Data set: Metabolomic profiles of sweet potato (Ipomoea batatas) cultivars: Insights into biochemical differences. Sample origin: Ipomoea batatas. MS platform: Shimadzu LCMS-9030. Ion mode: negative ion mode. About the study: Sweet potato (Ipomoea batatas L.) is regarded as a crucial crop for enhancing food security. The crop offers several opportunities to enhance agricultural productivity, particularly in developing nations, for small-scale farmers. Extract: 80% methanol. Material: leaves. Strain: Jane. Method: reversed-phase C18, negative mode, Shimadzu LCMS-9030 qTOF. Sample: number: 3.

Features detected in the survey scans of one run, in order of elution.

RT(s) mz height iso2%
708 478.7903 1.1e3 -
708 306.8681 1.4e3 -
708 476.7765 1.3e3 -
708 386.8417 3.5e3 -
708 456.7560 1.4e3 -
708 132.8674 1.4e3 -
708 102.9483 1.3e3 -
708 453.7876 1.2e3 -
708 326.8304 3.2e3 -
708 498.7849 1.6e3 -
709 340.8357 2.7e3 -
710 307.8568 3.0e3 -
710 352.8539 1.1e3 -
710 258.9159 2.1e3 -
710 396.7888 1.6e3 -
711 424.7842 3.2e3 -
712 408.7912 1.1e3 -
712 252.8296 1.2e3 -
712 492.7713 1.4e3 -
716 196.8871 2.5e3 -
720 410.8038 1.2e3 -
720 375.8441 1.1e3 -
721 342.8244 1.1e3 -
725 326.9037 1.1e3 -
726 196.8887 1.5e3 -
